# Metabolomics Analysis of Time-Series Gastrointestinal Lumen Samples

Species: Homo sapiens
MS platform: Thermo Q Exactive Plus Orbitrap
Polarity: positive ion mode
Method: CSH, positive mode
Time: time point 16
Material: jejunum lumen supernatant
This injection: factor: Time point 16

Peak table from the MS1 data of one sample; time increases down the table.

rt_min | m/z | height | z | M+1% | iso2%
8.10 | 196.1807 | 1.6e5 | - | - | -
8.10 | 214.9542 | 1.3e5 | - | - | -
8.10 | 546.8336 | 1.2e5 | - | - | -
8.11 | 196.1623 | 1.5e5 | - | - | -
8.11 | 658.6137 | 1.3e5 | - | - | -
8.12 | 252.0468 | 1.9e5 | - | - | -
8.12 | 934.2751 | 2.4e5 | 1 | 78 | -
8.14 | 214.0645 | 1.7e5 | - | - | -
8.16 | 135.1021 | 6.2e5 | - | - | -
8.16 | 354.8961 | 1.4e5 | - | - | -
8.16 | 878.7099 | 4.5e5 | - | - | -
8.16 | 856.7272 | 1.6e5 | - | - | -
8.16 | 304.2624 | 1.3e5 | - | - | -
8.17 | 649.5197 | 1.6e5 | 1 | 30 | -
8.18 | 291.2442 | 1.4e5 | - | - | -
8.19 | 879.7129 | 2.8e5 | - | - | -
8.19 | 369.3526 | 1.4e5 | - | - | -
8.19 | 243.9426 | 1.3e5 | - | - | -
8.19 | 128.9540 | 1.1e5 | - | - | -
8.21 | 214.0714 | 3.2e5 | - | - | -
8.21 | 804.5500 | 1.8e5 | - | - | -
8.22 | 278.8945 | 1.6e5 | - | - | -
8.22 | 198.1966 | 1.5e5 | - | - | -
8.22 | 469.3310 | 1.4e5 | - | - | -
8.22 | 195.1865 | 1.3e5 | - | - | -
8.22 | 422.3281 | 1.3e5 | - | - | -
8.23 | 279.2331 | 5.5e5 | 1 | 20 | -
8.23 | 196.1805 | 1.6e5 | - | - | -
8.24 | 140.9978 | 1.2e5 | - | - | -
8.24 | 142.0043 | 4.0e5 | - | - | -
8.25 | 281.2682 | 1.3e5 | - | - | -
8.26 | 715.5483 | 2.3e5 | 1 | 38 | -
8.27 | 198.1967 | 1.5e5 | - | - | -
8.28 | 153.1392 | 2.6e5 | - | - | -
8.28 | 198.1789 | 1.9e5 | - | - | -
8.28 | 712.6835 | 1.4e5 | 1 | 67 | -
8.28 | 214.0309 | 6.1e5 | - | - | -
8.28 | 670.6379 | 5.1e5 | 1 | 32 | -
8.28 | 1272.1328 | 5.0e5 | 1 | 69 | 42
8.28 | 1037.8409 | 4.9e5 | 1 | 55 | -
8.28 | 726.7002 | 2.4e5 | 1 | 50 | -
8.28 | 783.5362 | 1.5e5 | - | - | -
8.29 | 138.1283 | 1.5e5 | - | - | -
8.29 | 416.3750 | 1.1e5 | - | - | -
8.29 | 178.1234 | 1.1e5 | - | - | -
8.30 | 436.3289 | 1.9e5 | 1 | 25 | -
8.35 | 214.1454 | 6.5e5 | - | - | -
8.36 | 224.2016 | 2.2e5 | - | - | -
8.36 | 196.1808 | 1.7e5 | - | - | -
8.36 | 214.1201 | 1.2e5 | - | - | -
8.37 | 214.1488 | 8.0e5 | - | - | -
8.37 | 214.1164 | 1.5e5 | - | - | -
8.38 | 804.5503 | 2.7e5 | - | - | -
8.38 | 760.8248 | 1.2e5 | - | - | -
8.38 | 187.0624 | 4.0e5 | - | - | -
8.38 | 214.0644 | 1.6e5 | - | - | -
8.38 | 227.2074 | 1.3e5 | - | - | -
8.39 | 153.1392 | 2.2e5 | - | - | -
8.39 | 673.6323 | 1.7e5 | - | - | -
8.40 | 617.5504 | 1.2e5 | - | - | -
8.41 | 142.0044 | 3.8e5 | - | - | -
8.41 | 650.6468 | 1.8e5 | 1 | 54 | -
8.41 | 378.2996 | 1.3e5 | - | - | -
8.42 | 672.6299 | 3.0e5 | - | - | -
8.42 | 846.2962 | 1.8e5 | 1 | 77 | 91
8.43 | 214.1130 | 2.3e5 | - | - | -
8.44 | 196.1829 | 1.4e5 | - | - | -
8.45 | 159.0272 | 1.2e5 | - | - | -
8.46 | 214.0308 | 6.5e5 | - | - | -
8.47 | 546.8328 | 1.2e5 | - | - | -
8.47 | 214.0367 | 4.3e5 | - | - | -
8.47 | 214.1097 | 3.0e5 | - | - | -
8.47 | 180.1603 | 1.2e5 | - | - | -
8.50 | 198.1815 | 3.2e5 | - | - | -
8.50 | 536.4400 | 2.4e5 | - | - | -
8.50 | 334.2367 | 1.7e5 | - | - | -
8.50 | 913.7505 | 1.5e5 | 1 | 59 | -
8.50 | 837.6614 | 1.5e5 | 1 | 61 | -
8.50 | 125.9868 | 1.2e5 | - | - | -
8.51 | 885.7191 | 1.3e5 | 1 | 37 | -
8.51 | 304.2624 | 1.3e5 | - | - | -
8.51 | 352.2475 | 1.2e5 | - | - | -
8.52 | 198.1968 | 1.4e5 | - | - | -
8.52 | 401.3754 | 1.2e5 | - | - | -
8.53 | 863.6777 | 2.0e5 | 1 | 63 | -
8.53 | 209.2022 | 2.0e5 | - | - | -
8.55 | 196.1608 | 1.7e5 | - | - | -
8.56 | 864.7292 | 2.2e5 | 1 | 47 | -
8.56 | 817.6133 | 1.9e5 | 1 | 79 | -
8.56 | 196.1623 | 1.5e5 | - | - | -
8.56 | 159.0272 | 1.3e5 | - | - | -
8.59 | 214.0308 | 5.8e5 | - | - | -
8.59 | 1021.3090 | 1.5e5 | - | - | -
8.59 | 985.2789 | 1.4e5 | - | - | -
8.60 | 142.0043 | 3.6e5 | - | - | -
8.60 | 214.0643 | 1.5e5 | - | - | -
8.60 | 159.0271 | 1.5e5 | - | - | -
8.60 | 410.8578 | 1.4e5 | - | - | -
8.60 | 158.0201 | 1.2e5 | - | - | -
8.61 | 1007.2938 | 2.8e5 | 1 | 87 | 71
8.61 | 1023.3089 | 1.4e5 | - | - | -
8.61 | 1022.3083 | 1.3e5 | - | - | -
8.62 | 674.6444 | 1.4e5 | - | - | -
8.62 | 398.8992 | 1.4e5 | - | - | -
8.63 | 530.8627 | 2.5e5 | - | - | -
8.63 | 187.1270 | 1.2e5 | - | - | -
8.63 | 198.1776 | 3.2e5 | - | - | -
8.65 | 466.8870 | 2.1e5 | - | - | -
8.65 | 281.2682 | 1.4e5 | - | - | -
8.66 | 216.0817 | 1.3e5 | - | - | -
8.66 | 214.1458 | 7.1e5 | - | - | -
8.66 | 140.9977 | 1.2e5 | - | - | -
8.66 | 178.1234 | 1.1e5 | - | - | -
8.68 | 214.1062 | 4.2e5 | - | - | -
8.70 | 214.1096 | 3.8e5 | - | - | -
8.70 | 196.1809 | 1.7e5 | - | - | -
8.70 | 297.2632 | 1.6e5 | - | - | -
8.70 | 210.0593 | 1.4e5 | - | - | -
8.70 | 139.1235 | 7.4e5 | 1 | 12 | -
8.70 | 840.6913 | 6.8e5 | 1 | 76 | 18
8.70 | 291.2332 | 6.1e5 | - | - | -
8.70 | 833.5883 | 3.6e5 | 1 | 46 | -
8.70 | 795.6321 | 2.6e5 | 1 | 67 | -
8.70 | 882.7367 | 2.3e5 | 1 | 76 | -
8.70 | 839.6701 | 1.9e5 | - | - | -
8.70 | 334.2368 | 1.7e5 | - | - | -
8.71 | 896.7536 | 1.9e5 | 1 | 66 | -
8.71 | 214.1164 | 1.6e5 | - | - | -
8.72 | 214.0299 | 5.0e5 | - | - | -
8.72 | 142.0044 | 3.9e5 | - | - | -
8.72 | 743.5980 | 2.0e5 | 1 | 61 | -
8.73 | 292.2365 | 1.2e5 | - | - | -
8.75 | 196.1803 | 1.5e5 | - | - | -
8.75 | 198.1965 | 1.4e5 | - | - | -
8.76 | 214.1455 | 7.3e5 | - | - | -
8.76 | 198.1775 | 2.4e5 | - | - | -
8.76 | 787.5820 | 2.2e5 | 1 | 63 | -
8.77 | 214.0336 | 7.9e5 | - | - | -
8.77 | 771.6082 | 2.3e5 | - | - | -
8.78 | 214.1518 | 3.1e5 | - | - | -
8.79 | 139.1235 | 6.6e5 | - | - | -
8.81 | 131.1634 | 8.8e5 | - | - | -
8.81 | 214.1131 | 2.4e5 | - | - | -
8.81 | 232.1150 | 1.2e5 | - | - | -
8.82 | 676.8668 | 2.0e5 | - | - | -
8.82 | 196.1809 | 1.9e5 | - | - | -
8.83 | 214.0644 | 1.6e5 | - | - | -
8.83 | 422.3282 | 1.3e5 | - | - | -
8.84 | 159.0273 | 1.5e5 | - | - | -
8.88 | 772.6163 | 2.6e5 | - | - | -
8.88 | 768.6679 | 1.4e5 | 1 | 76 | -
8.88 | 291.2444 | 1.3e5 | - | - | -
8.88 | 675.5930 | 1.3e5 | - | - | -
8.88 | 490.8716 | 1.3e5 | - | - | -
8.91 | 416.3749 | 1.2e5 | - | - | -
8.92 | 214.0343 | 7.4e5 | 1 | 13 | -
8.92 | 214.1447 | 5.7e5 | - | - | -
8.92 | 252.0468 | 2.3e5 | - | - | -
8.92 | 354.8962 | 1.6e5 | - | - | -
8.93 | 258.1508 | 2.1e5 | - | - | -
8.93 | 196.1210 | 1.1e5 | - | - | -
8.94 | 142.0044 | 3.8e5 | - | - | -
8.94 | 213.2291 | 1.8e5 | - | - | -
8.94 | 214.9576 | 1.7e5 | - | - | -
8.94 | 140.9979 | 1.2e5 | - | - | -
8.95 | 140.0688 | 1.4e5 | - | - | -
8.95 | 158.0200 | 1.2e5 | - | - | -
8.97 | 196.1822 | 1.8e5 | - | - | -
8.97 | 334.2367 | 1.6e5 | - | - | -
8.98 | 173.0792 | 2.2e5 | - | - | -
8.98 | 214.0646 | 1.4e5 | - | - | -
8.98 | 626.3514 | 1.2e5 | 1 | 29 | -
8.99 | 214.0305 | 6.0e5 | - | - | -
9.00 | 159.0271 | 1.4e5 | - | - | -
9.00 | 125.9868 | 1.3e5 | - | - | -
9.01 | 196.1622 | 1.4e5 | - | - | -
9.01 | 1059.2985 | 1.2e5 | - | - | -
9.02 | 131.1634 | 9.0e5 | - | - | -
9.02 | 139.1236 | 7.3e5 | - | - | -
9.02 | 533.5290 | 3.7e5 | 1 | 28 | -
9.02 | 1095.3279 | 1.7e5 | - | - | -
9.04 | 1054.3027 | 7.8e5 | 1 | 91 | 81
9.04 | 356.9108 | 3.0e5 | - | - | -
9.04 | 1081.3129 | 2.3e5 | 1 | 93 | 89
9.06 | 214.1207 | 1.3e5 | - | - | -
9.07 | 214.1503 | 6.2e5 | - | - | -
9.07 | 767.6690 | 2.2e5 | - | - | -
9.07 | 214.1476 | 7.6e5 | - | - | -
9.07 | 761.5879 | 3.2e5 | 1 | 66 | -
9.07 | 768.6902 | 2.4e5 | 1 | 63 | -
9.07 | 810.7370 | 2.0e5 | 1 | 74 | -
9.07 | 824.7526 | 1.6e5 | 1 | 58 | -
9.07 | 197.1682 | 1.2e5 | - | - | -
9.07 | 401.3754 | 1.1e5 | - | - | -
9.08 | 315.2310 | 2.4e5 | - | - | -
9.08 | 214.1176 | 1.7e5 | - | - | -
9.09 | 214.1444 | 4.5e5 | - | - | -
9.09 | 196.1665 | 4.0e5 | - | - | -
9.09 | 159.0272 | 1.3e5 | - | - | -
9.09 | 781.6850 | 1.2e5 | - | - | -
